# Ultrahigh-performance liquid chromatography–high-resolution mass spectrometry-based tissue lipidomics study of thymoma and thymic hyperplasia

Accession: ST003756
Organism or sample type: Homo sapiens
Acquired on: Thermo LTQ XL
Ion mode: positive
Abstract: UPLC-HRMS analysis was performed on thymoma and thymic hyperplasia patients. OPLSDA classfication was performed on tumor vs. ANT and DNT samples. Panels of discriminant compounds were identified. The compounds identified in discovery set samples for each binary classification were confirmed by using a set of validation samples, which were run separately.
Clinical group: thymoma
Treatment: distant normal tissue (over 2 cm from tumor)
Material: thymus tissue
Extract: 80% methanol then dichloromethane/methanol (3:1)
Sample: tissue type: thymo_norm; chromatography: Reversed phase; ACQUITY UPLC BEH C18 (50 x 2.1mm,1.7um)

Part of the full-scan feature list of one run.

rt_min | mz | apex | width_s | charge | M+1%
4.19 | 469.363 | 6.5e3 | 7 | - | -
4.19 | 464.408 | 3.8e3 | 9 | - | -
4.26 | 470.418 | 6.5e3 | 24 | - | -
4.26 | 504.438 | 6.3e3 | 8 | - | -
4.28 | 818.588 | 2.2e4 | 17 | 1 | 53
4.34 | 802.593 | 7.2e3 | 11 | 1 | 51
4.34 | 414.348 | 2.6e3 | 11 | - | -
4.34 | 492.403 | 2.4e3 | 13 | - | -
4.38 | 794.931 | 2.8e3 | 12 | - | -
4.40 | 196.853 | 9.5e3 | 6 | - | -
4.40 | 512.573 | 7.9e3 | 12 | 1 | 35
4.40 | 512.416 | 5.2e3 | 12 | - | -
4.40 | 512.583 | 5.2e3 | 12 | 1 | 52
4.40 | 592.576 | 3.6e3 | 10 | - | -
4.40 | 212.212 | 3.2e3 | 91 | - | -
4.40 | 512.692 | 2.8e3 | 7 | - | -
4.40 | 1142.270 | 2.8e3 | 11 | - | -
4.40 | 180.101 | 2.4e3 | 24 | - | -
4.41 | 528.532 | 9.0e3 | 7 | 1 | 45
4.41 | 800.576 | 7.9e3 | 13 | 1 | 51
4.41 | 198.730 | 5.8e3 | 22 | - | -
4.41 | 513.555 | 5.4e3 | 10 | - | -
4.41 | 411.429 | 4.8e3 | 8 | - | -
4.41 | 429.077 | 4.2e3 | 8 | - | -
4.41 | 794.915 | 3.7e3 | 26 | - | -
4.41 | 314.268 | 3.2e3 | 58 | - | -
4.41 | 172.152 | 2.4e3 | 82 | - | -
4.43 | 513.518 | 1.8e4 | 10 | 1 | 17
4.43 | 128.127 | 9.2e3 | 10 | - | -
4.43 | 705.719 | 7.6e3 | 6 | 1 | 42
4.43 | 366.371 | 6.5e3 | 7 | 1 | 24
4.43 | 128.378 | 3.9e3 | 9 | - | -
4.43 | 513.853 | 3.7e3 | 9 | - | -
4.43 | 185.184 | 3.2e3 | 13 | - | -
4.43 | 198.726 | 3.1e3 | 16 | - | -
4.43 | 198.738 | 3.0e3 | 20 | - | -
4.43 | 128.252 | 2.8e3 | 7 | - | -
4.43 | 513.459 | 2.6e3 | 12 | - | -
4.43 | 686.553 | 2.5e3 | 27 | - | -
4.43 | 612.534 | 2.4e3 | 13 | - | -
4.43 | 312.362 | 2.4e3 | 24 | - | -
4.45 | 679.705 | 1.2e4 | 7 | 1 | 55
4.45 | 273.493 | 5.4e3 | 16 | - | -
4.45 | 198.728 | 3.4e3 | 16 | - | -
4.45 | 357.382 | 3.3e3 | 8 | - | -
4.45 | 965.418 | 3.3e3 | 9 | - | -
4.45 | 617.869 | 3.0e3 | 11 | - | -
4.45 | 800.590 | 2.8e3 | 12 | - | -
4.46 | 512.517 | 4.8e4 | 10 | 1 | 38
4.46 | 512.534 | 2.0e4 | 10 | 1 | 42
4.46 | 340.356 | 1.8e4 | 8 | 1 | 29
4.46 | 512.547 | 9.0e3 | 13 | 1 | 42
4.46 | 385.414 | 8.2e3 | 10 | - | -
4.46 | 512.443 | 7.4e3 | 6 | - | -
4.46 | 906.253 | 3.0e3 | 12 | - | -
4.46 | 758.219 | 2.6e3 | 13 | - | -
4.50 | 429.070 | 3.3e3 | 4 | - | -
4.50 | 128.070 | 2.9e3 | 19 | - | -
4.52 | 198.734 | 4.2e3 | 17 | - | -
4.53 | 286.237 | 3.1e3 | 18 | - | -
4.53 | 466.138 | 3.0e3 | 12 | - | -
4.57 | 445.117 | 3.7e3 | 13 | - | -
4.57 | 388.341 | 2.4e3 | 126 | - | -
4.57 | 158.165 | 2.4e3 | 48 | - | -
4.59 | 139.122 | 5.0e4 | 253 | - | -
4.59 | 402.392 | 3.5e3 | 72 | - | -
4.59 | 171.185 | 2.5e3 | 46 | - | -
4.61 | 802.593 | 8.3e3 | 9 | 1 | 45
4.61 | 325.219 | 4.8e3 | 81 | - | -
4.61 | 490.176 | 3.2e3 | 13 | - | -
4.61 | 614.595 | 2.5e3 | 67 | - | -
4.63 | 180.080 | 3.0e3 | 8 | - | -
4.64 | 678.564 | 2.6e3 | 11 | - | -
4.66 | 182.165 | 1.7e4 | 171 | - | -
4.68 | 130.086 | 1.3e4 | 253 | - | -
4.68 | 698.496 | 8.4e3 | 10 | 1 | 40
4.68 | 126.054 | 7.1e3 | 43 | - | -
4.68 | 149.128 | 2.8e3 | 53 | - | -
4.68 | 638.617 | 2.6e3 | 8 | - | -
4.70 | 157.133 | 2.1e4 | 85 | - | -
4.70 | 431.382 | 3.5e3 | 94 | - | -
4.72 | 670.239 | 9.9e3 | 7 | 1 | 38
4.72 | 698.270 | 4.3e3 | 7 | 1 | 43
4.72 | 457.434 | 3.6e3 | 50 | - | -
4.74 | 464.371 | 5.8e3 | 101 | 1 | 33
4.74 | 658.622 | 3.7e3 | 68 | - | -
4.76 | 496.506 | 9.3e3 | 7 | 1 | 23
4.78 | 800.576 | 7.5e3 | 10 | 1 | 42
4.78 | 528.496 | 6.5e3 | 8 | 1 | 34
4.78 | 385.344 | 5.0e3 | 7 | - | -
4.78 | 125.070 | 4.7e3 | 56 | - | -
4.80 | 544.455 | 2.7e4 | 9 | 1 | 19
4.80 | 726.527 | 6.1e3 | 9 | 1 | 60
4.82 | 133.104 | 3.2e3 | 24 | - | -
4.84 | 780.550 | 5.3e3 | 9 | 1 | 44
4.86 | 402.348 | 3.7e4 | 8 | 1 | 21
4.89 | 686.181 | 5.5e4 | 13 | 1 | 42
4.89 | 210.196 | 1.1e4 | 146 | - | -
4.89 | 628.584 | 4.7e3 | 9 | 1 | 39
4.91 | 516.424 | 2.1e4 | 79 | 1 | 25
